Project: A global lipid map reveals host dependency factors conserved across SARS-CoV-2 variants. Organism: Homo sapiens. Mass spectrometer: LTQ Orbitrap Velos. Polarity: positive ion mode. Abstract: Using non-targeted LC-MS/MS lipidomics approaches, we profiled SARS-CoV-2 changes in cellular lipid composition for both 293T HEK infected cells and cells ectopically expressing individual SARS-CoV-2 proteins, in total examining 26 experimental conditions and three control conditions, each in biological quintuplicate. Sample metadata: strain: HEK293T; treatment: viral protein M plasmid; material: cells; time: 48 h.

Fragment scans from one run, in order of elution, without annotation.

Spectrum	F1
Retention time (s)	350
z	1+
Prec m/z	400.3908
m/z|intensité (%)
233.1837|100.0
232.1869|70.5
300.2880|10.8
382.3706|8.8
359.2986|8.2
299.2044|7.7
364.3367|4.6
339.3878|3.4
END

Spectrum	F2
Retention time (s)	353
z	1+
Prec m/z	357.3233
m/z|intensité (%)
339.3655|100.0
299.2919|92.5
265.2713|57.4
283.3228|29.8
240.2464|21.2
247.2778|9.7
312.3016|8.9
177.1614|6.3
325.3376|6.3
229.8392|5.9
END

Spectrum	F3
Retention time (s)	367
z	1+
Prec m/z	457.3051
m/z|intensité (%)
142.9395|100.0
382.8802|47.2
217.1336|45.4
139.0660|44.9
113.9170|44.0
350.9331|43.8
284.8014|43.7
295.8816|43.5
359.1781|42.9
140.0804|42.2
END

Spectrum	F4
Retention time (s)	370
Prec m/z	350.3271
m/z|intensité (%)
171.1205|100.0
218.1568|15.3
137.1160|8.4
136.1123|8.3
143.0894|8.3
133.1047|7.5
135.0847|5.6
209.1714|3.6
307.8321|3.5
234.8745|3.4
END

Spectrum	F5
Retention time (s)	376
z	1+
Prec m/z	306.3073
m/z|intensité (%)
213.2209|100.0
212.2238|47.3
91.0327|17.4
92.0571|9.3
END

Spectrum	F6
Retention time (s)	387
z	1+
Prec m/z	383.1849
m/z|intensité (%)
271.1324|100.0
303.2984|17.2
142.8976|5.4
364.3579|5.1
323.3527|3.3
END

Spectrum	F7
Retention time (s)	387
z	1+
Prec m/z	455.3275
m/z|intensité (%)
241.2171|100.0
242.2218|31.2
241.1675|19.8
205.0444|18.2
323.9613|17.7
451.4494|17.0
265.1089|16.9
265.7631|16.5
298.2773|16.5
289.7950|16.4
END

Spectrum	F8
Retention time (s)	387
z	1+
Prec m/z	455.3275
m/z|intensité (%)
397.3790|100.0
241.2805|72.9
396.7498|69.9
117.0821|50.2
437.2704|25.0
395.4159|22.7
438.3816|16.9
242.1977|10.4
348.7466|8.3
447.0391|8.0
END

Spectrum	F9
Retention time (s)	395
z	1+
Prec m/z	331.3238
m/z|intensité (%)
270.2710|100.0
269.2679|39.0
331.3266|15.5
268.2644|12.4
END

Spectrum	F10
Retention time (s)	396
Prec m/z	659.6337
m/z|intensité (%)
330.2915|100.0
329.0682|55.6
641.3524|36.9
331.3427|34.1
598.5179|32.3
642.4187|23.9
427.0959|22.4
382.6805|20.6
570.3033|20.2
393.2262|19.5
END

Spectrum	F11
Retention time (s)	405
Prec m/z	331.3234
m/z|intensité (%)
270.2711|100.0
331.3246|43.8
269.2681|30.9
268.2652|11.3
115.0839|6.7
116.0877|3.4
END

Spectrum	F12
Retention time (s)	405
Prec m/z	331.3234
m/z|intensité (%)
269.3020|100.0
270.2910|44.5
268.3178|18.4
END

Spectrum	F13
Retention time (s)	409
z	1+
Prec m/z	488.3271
m/z|intensité (%)
471.4111|100.0
408.4652|18.8
344.9727|9.5
430.4549|8.0
334.2433|5.5
297.2230|5.3
362.2530|5.1
391.4442|4.8
469.8790|4.1
479.7689|4.0
END

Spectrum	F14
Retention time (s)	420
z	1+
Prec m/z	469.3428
m/z|intensité (%)
196.8691|100.0
279.8239|71.7
171.8948|71.1
255.8177|65.6
138.1116|63.8
123.9901|63.1
181.0110|62.9
130.9548|59.9
166.0308|58.3
END

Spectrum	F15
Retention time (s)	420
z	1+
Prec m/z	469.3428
m/z|intensité (%)
411.2253|100.0
452.4210|30.2
409.9803|21.9
117.1096|19.0
409.2114|16.7
451.5261|15.6
329.3200|14.9
450.5432|7.0
213.1055|5.3
337.2944|5.3
END

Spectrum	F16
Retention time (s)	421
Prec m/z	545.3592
m/z|intensité (%)
527.5643|100.0
485.4677|55.1
458.3402|50.4
486.3922|42.2
487.3478|37.9
444.3017|30.1
457.3466|28.9
465.2132|25.3
317.3048|24.5
528.6491|24.1
END

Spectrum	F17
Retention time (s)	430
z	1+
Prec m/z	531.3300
m/z|intensité (%)
473.2762|100.0
485.3722|39.0
295.2047|34.0
513.4530|19.8
444.3802|13.5
390.3322|9.5
292.2910|7.6
296.0712|7.4
359.3510|7.2
215.2253|7.1
END

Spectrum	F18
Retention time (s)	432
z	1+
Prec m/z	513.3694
m/z|intensité (%)
375.2363|100.0
455.1321|79.9
495.4228|11.3
496.4586|6.4
453.4953|4.9
END

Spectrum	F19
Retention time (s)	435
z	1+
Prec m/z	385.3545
m/z|intensité (%)
327.3325|100.0
268.3058|54.5
367.3394|24.6
376.8468|6.4
228.2142|4.5
273.1350|4.4
368.2473|4.2
328.1566|3.6
181.1891|3.1
END

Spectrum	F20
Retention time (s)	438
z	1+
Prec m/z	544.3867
m/z|intensité (%)
295.1738|100.0
277.1631|22.4
135.0811|8.9
486.2574|6.3
133.0867|3.4
99.9969|3.3
323.9514|3.3
END

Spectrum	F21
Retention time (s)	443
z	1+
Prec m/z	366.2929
m/z|intensité (%)
274.2107|100.0
240.2444|59.4
330.3383|32.8
91.0618|19.8
136.0984|5.3
348.3661|4.8
END

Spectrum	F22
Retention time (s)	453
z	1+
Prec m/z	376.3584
m/z|intensité (%)
136.0566|100.0
91.0758|22.5
268.2714|14.0
358.3675|8.7
252.3107|4.3
152.1257|3.8
97.0519|3.3
359.1864|3.1
END

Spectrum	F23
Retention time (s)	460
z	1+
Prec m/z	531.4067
m/z|intensité (%)
184.0738|100.0
185.0774|39.4
186.0782|26.9
104.1071|4.0
END

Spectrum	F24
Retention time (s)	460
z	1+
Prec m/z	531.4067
m/z|intensité (%)
184.0117|100.0
512.3856|68.0
513.3895|47.6
185.0202|31.9
186.0184|13.2
END

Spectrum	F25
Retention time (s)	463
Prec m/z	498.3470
m/z|intensité (%)
480.3839|100.0
479.3854|66.2
184.0336|40.9
185.0521|13.7
104.0606|11.8
186.0610|7.5
478.4270|5.0
105.0454|3.3
END

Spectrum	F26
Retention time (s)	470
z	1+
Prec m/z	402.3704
m/z|intensité (%)
283.3069|100.0
385.2499|38.9
344.3569|37.4
384.4207|29.1
127.0556|13.4
340.2980|11.6
326.3488|10.9
276.1630|10.5
298.2841|9.9
366.3669|9.5
END

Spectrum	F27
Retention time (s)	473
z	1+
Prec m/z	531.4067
m/z|intensité (%)
184.0739|100.0
104.1073|42.7
185.0774|25.0
105.1105|10.3
512.3932|10.0
531.4072|7.3
186.0783|6.5
END

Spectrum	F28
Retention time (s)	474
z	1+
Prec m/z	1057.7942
m/z|intensité (%)
529.4014|100.0
184.0740|82.2
104.1073|58.6
511.3906|15.1
END

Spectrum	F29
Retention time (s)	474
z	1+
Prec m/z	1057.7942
m/z|intensité (%)
529.6835|100.0
632.5186|22.9
511.4567|16.8
528.6436|6.5
543.4323|6.4
END

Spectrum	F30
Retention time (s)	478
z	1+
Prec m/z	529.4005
m/z|intensité (%)
511.5376|100.0
512.4362|37.3
184.0726|32.0
END

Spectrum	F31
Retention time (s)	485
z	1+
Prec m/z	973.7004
m/z|intensité (%)
487.2407|100.0
469.3451|22.5
346.2592|14.3
912.6412|8.5
955.7454|3.5
END

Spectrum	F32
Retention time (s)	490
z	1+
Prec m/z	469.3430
m/z|intensité (%)
469.3481|100.0
155.0110|79.6
105.0701|74.0
365.0855|60.9
315.3399|44.4
272.2961|38.7
343.2274|23.1
106.0742|22.2
364.0862|19.1
346.3389|10.9
END

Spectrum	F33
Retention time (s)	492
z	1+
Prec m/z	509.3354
m/z|intensité (%)
466.3289|100.0
448.3220|92.8
491.3338|15.1
447.4067|5.2
465.3601|4.3
END

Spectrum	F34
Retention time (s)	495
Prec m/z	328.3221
m/z|intensité (%)
328.3221|100.0
117.0735|1.1
END

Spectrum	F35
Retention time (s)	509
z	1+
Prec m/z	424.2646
m/z|intensité (%)
301.1242|100.0
225.1045|34.4
105.0257|10.9
329.1536|8.1
END

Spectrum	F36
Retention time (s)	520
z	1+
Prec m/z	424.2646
m/z|intensité (%)
301.1544|100.0
225.0805|35.8
105.0708|12.5
329.2388|7.9
END

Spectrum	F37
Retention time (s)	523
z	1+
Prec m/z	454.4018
m/z|intensité (%)
396.4203|100.0
436.4426|57.4
394.4099|41.9
379.4675|13.0
412.1782|12.8
417.6541|12.2
313.3337|11.9
395.3978|11.8
269.1897|9.9
340.2880|8.7
END

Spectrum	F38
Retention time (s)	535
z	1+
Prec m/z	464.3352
m/z|intensité (%)
377.2411|100.0
446.3484|61.0
310.2951|20.2
447.3658|4.6
END

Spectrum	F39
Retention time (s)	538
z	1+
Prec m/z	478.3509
m/z|intensité (%)
102.0256|100.0
377.3339|54.2
460.4127|38.3
461.3302|24.6
301.9650|23.5
418.2919|14.2
459.2692|12.6
421.0718|12.2
420.4138|10.4
432.2823|8.9
END

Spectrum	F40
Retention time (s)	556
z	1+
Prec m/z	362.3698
m/z|intensité (%)
91.0582|100.0
270.3210|60.1
92.0332|43.7
END

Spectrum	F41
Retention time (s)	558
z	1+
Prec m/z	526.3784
m/z|intensité (%)
507.4540|100.0
508.4125|78.9
184.0332|40.1
185.0372|14.9
186.0916|6.3
506.4401|4.6
509.5399|4.4
283.2083|3.5
END

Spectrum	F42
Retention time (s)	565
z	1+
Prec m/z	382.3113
m/z|intensité (%)
300.1943|100.0
364.3757|21.5
363.4113|20.6
365.3151|10.4
266.2174|8.2
299.2607|7.2
309.3674|5.5
373.2039|5.5
347.4123|4.9
282.1557|4.8
END

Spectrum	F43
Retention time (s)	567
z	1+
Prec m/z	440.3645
m/z|intensité (%)
423.4865|100.0
394.3288|22.5
382.6774|16.1
372.2812|14.1
193.0742|13.0
222.9908|11.3
241.2033|10.3
403.3277|9.1
395.4833|7.0
352.4309|6.7
END

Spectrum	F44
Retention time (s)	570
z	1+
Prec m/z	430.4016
m/z|intensité (%)
372.4021|100.0
412.3401|34.1
413.3816|28.5
342.0823|25.2
341.1103|15.3
321.0793|13.4
421.8118|12.9
343.0764|10.2
370.2137|10.0
371.4486|9.6
END

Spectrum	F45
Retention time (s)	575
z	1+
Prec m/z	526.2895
m/z|intensité (%)
465.2369|100.0
526.2901|90.8
167.9804|27.0
483.2469|4.6
END

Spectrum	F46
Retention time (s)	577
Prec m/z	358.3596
m/z|intensité (%)
339.3600|100.0
145.1431|40.1
241.2834|32.1
226.2047|28.8
340.3333|26.5
146.1809|18.9
132.0601|13.9
326.3832|13.0
227.2308|7.3
296.3687|6.8
END

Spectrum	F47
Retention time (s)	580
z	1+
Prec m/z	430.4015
m/z|intensité (%)
311.2783|100.0
412.1184|80.2
372.3615|78.8
342.1133|62.1
341.0395|47.4
370.2096|45.3
371.3095|33.1
197.1592|23.6
242.2749|22.4
348.9424|21.7
END

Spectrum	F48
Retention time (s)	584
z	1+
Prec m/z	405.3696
m/z|intensité (%)
387.4217|100.0
271.3325|68.3
195.2296|40.8
327.2178|40.2
369.3663|35.9
388.3048|32.7
373.8855|22.8
133.1643|20.0
323.1786|18.7
345.2443|17.2
END

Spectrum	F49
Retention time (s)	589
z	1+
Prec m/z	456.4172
m/z|intensité (%)
439.4148|100.0
438.4008|80.2
396.4445|75.4
397.8647|64.6
374.1660|46.0
313.3239|43.7
371.2361|41.1
297.3641|36.5
227.1270|22.9
344.3129|21.8
END

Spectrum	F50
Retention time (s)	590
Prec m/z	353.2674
m/z|intensité (%)
353.2668|100.0
128.9541|1.9
186.0889|1.1
218.9563|1.0
323.9730|0.9
168.8047|0.9
239.2302|0.9
323.2985|0.9
291.9039|0.9
261.2606|0.8
END

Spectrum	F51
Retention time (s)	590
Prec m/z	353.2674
m/z|intensité (%)
335.2498|100.0
281.3421|41.4
279.2281|26.0
311.2654|21.3
201.0990|17.8
317.2873|16.8
336.4001|15.7
114.1506|14.9
204.1082|14.3
151.0583|13.8
END

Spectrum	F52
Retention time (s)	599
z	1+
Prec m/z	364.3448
m/z|intensité (%)
272.3001|100.0
290.2849|65.7
346.3628|59.4
254.2862|23.6
271.3206|23.1
345.3696|18.3
253.2958|7.2
END

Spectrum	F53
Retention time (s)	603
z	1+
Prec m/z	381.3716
m/z|intensité (%)
363.3064|100.0
336.0447|55.6
136.8522|54.5
223.2473|53.8
161.0207|53.3
171.0696|50.5
123.1605|47.5
END

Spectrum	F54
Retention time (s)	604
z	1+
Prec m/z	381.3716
m/z|intensité (%)
364.3307|100.0
363.3276|84.3
346.2830|22.7
241.2323|5.2
345.2599|5.1
323.1122|5.1
223.2175|4.8
215.1291|4.6
307.1964|3.5
321.1141|3.4
END

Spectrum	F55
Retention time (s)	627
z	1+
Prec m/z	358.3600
m/z|intensité (%)
339.4031|100.0
106.0550|10.3
296.7348|8.4
298.3732|7.5
284.2888|3.7
116.1544|3.1
END

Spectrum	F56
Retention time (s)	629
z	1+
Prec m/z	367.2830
m/z|intensité (%)
349.2440|100.0
331.3421|56.2
350.2701|51.4
307.1865|51.2
330.3459|33.2
348.3362|28.1
309.0431|21.4
212.0545|20.8
223.1073|20.7
297.1525|18.8
END

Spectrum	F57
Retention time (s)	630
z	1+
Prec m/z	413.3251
m/z|intensité (%)
395.4334|100.0
396.2169|52.1
324.3860|24.6
255.2502|19.5
330.3882|18.1
345.0719|16.0
312.3889|15.6
394.3341|14.7
311.0699|14.6
287.3569|13.6
END

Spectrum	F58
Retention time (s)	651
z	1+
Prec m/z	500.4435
m/z|intensité (%)
442.4033|100.0
483.4552|35.7
482.5215|16.2
415.2217|7.6
357.2636|7.3
418.0312|7.2
481.5676|7.1
315.2556|6.2
399.4268|4.8
201.2529|4.6
END

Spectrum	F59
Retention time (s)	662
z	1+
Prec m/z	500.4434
m/z|intensité (%)
483.5433|100.0
442.4326|93.4
482.5655|61.4
357.2711|20.3
440.6681|12.9
307.2882|12.7
415.2632|12.5
464.4615|11.7
432.3904|11.1
444.5377|9.3
END

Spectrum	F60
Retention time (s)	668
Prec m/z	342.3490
m/z|intensité (%)
300.3273|100.0
286.1279|52.1
310.3850|49.4
311.3859|49.1
283.2701|42.7
282.3459|34.7
292.3550|33.8
213.2554|30.2
306.1617|17.6
307.2371|16.4
END
